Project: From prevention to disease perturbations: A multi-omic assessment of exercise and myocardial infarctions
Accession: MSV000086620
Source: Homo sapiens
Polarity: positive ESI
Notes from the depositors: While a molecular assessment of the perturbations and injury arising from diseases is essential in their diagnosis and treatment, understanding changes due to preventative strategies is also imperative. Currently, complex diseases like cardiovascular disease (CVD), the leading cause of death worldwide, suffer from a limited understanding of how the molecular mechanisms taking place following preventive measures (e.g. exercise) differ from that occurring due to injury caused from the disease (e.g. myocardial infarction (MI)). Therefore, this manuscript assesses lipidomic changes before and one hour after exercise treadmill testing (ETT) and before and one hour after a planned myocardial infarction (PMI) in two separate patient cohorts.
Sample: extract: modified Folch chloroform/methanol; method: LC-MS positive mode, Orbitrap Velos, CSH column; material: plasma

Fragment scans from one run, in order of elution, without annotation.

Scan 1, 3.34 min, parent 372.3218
(211.1868,9)  (260.1575,17)  (283.1031,12)  (286.9350,20)  (291.1189,11)  (296.1856,100)  (312.2139,9)  (313.0326,8)  (314.2584,25)  (325.2728,11)  (334.3383,30)  (336.2081,30)  (337.2864,10)  (340.3262,8)  (344.2060,9)  (354.0847,46)  (355.1296,44)  (356.1666,12)

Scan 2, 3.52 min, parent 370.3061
(135.0944,15)  (147.0903,9)  (161.1082,10)  (189.2373,8)  (229.2356,10)  (233.1782,10)  (234.2358,9)  (243.2302,17)  (257.2090,10)  (258.2853,7)  (259.2676,12)  (287.2942,9)  (288.2649,10)  (294.1228,9)  (312.3123,11)  (334.1742,100)  (352.2927,23)  (353.2292,12)

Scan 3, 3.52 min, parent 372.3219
(96.0879,6)  (115.0935,9)  (120.1177,6)  (128.9534,29)  (186.0577,26)  (201.8002,6)  (266.0983,7)  (303.7546,7)  (334.2350,100)  (336.2484,12)  (342.2921,8)  (345.9727,8)

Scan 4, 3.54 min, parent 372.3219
(175.0426,6)  (235.1511,7)  (272.1448,11)  (286.9057,24)  (294.2776,8)  (296.2281,49)  (311.9647,12)  (314.1454,25)  (318.9883,8)  (326.2227,7)  (327.1538,8)  (334.2074,100)  (334.8724,7)  (336.2332,16)  (337.1097,11)  (354.1562,78)  (355.1025,38)  (356.1620,18)

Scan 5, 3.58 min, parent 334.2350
(194.1443,15)  (206.1782,15)  (219.9991,13)  (222.1425,23)  (224.1252,100)  (234.2703,26)  (249.9390,4)  (278.1837,6)  (289.1197,5)  (298.2653,9)  (299.0789,5)  (316.3401,63)  (317.3378,13)

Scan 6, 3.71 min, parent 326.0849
(168.2179,6)  (171.1446,7)  (193.2046,14)  (194.2384,4)  (210.2417,12)  (241.0565,6)  (253.2573,18)  (254.2350,5)  (262.1754,4)  (265.2524,6)  (280.2215,5)  (284.9899,4)  (290.2863,11)  (291.1564,15)  (293.2400,4)  (307.2541,54)  (308.2678,100)  (309.0968,29)

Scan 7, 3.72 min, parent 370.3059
(147.1478,14)  (161.0967,14)  (162.1348,8)  (175.2060,9)  (189.1922,9)  (203.1777,17)  (215.1346,9)  (233.2685,9)  (243.2301,20)  (244.2078,9)  (247.2772,7)  (257.2529,13)  (287.2173,12)  (312.2767,9)  (332.2168,8)  (334.2218,100)  (352.2510,15)  (353.3656,12)

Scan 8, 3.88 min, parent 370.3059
(135.0745,11)  (147.1211,7)  (161.1847,14)  (189.1933,7)  (203.2043,8)  (234.2488,7)  (243.2092,16)  (257.1292,13)  (259.2939,6)  (273.3433,6)  (287.2352,11)  (288.3049,8)  (294.1685,9)  (312.2534,11)  (332.2424,7)  (334.1855,100)  (352.2048,15)  (353.3077,8)

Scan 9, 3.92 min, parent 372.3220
(94.9141,7)  (128.9538,15)  (144.9579,7)  (167.9150,7)  (186.0586,28)  (334.2353,100)  (354.8725,7)

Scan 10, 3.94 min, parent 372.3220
(186.1894,9)  (235.0211,8)  (242.2606,9)  (246.1748,8)  (260.2197,17)  (263.7068,8)  (287.0685,22)  (313.2452,11)  (314.2631,30)  (328.9035,9)  (334.2522,100)  (335.2159,10)  (336.3482,38)  (340.2842,11)  (344.2953,10)  (354.1396,63)  (355.2107,31)  (356.1610,10)

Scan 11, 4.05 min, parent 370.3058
(135.0550,14)  (147.1192,19)  (149.1230,15)  (161.1078,15)  (189.2361,11)  (203.1621,21)  (217.1382,10)  (229.2501,10)  (234.2443,17)  (243.2076,30)  (244.2703,12)  (287.2796,27)  (288.2074,13)  (312.2517,22)  (332.3091,17)  (334.3000,100)  (352.3246,31)  (370.3061,19)

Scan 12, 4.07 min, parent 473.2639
(334.2638,7)  (352.3508,12)  (353.2286,11)  (357.3159,7)  (360.3095,9)  (375.2176,10)  (387.9360,8)  (412.1670,26)  (413.1845,26)  (415.0954,82)  (417.1258,7)  (421.3564,12)  (431.1408,8)  (437.2495,100)  (438.2485,24)  (454.5037,29)  (455.3077,92)  (456.3105,51)
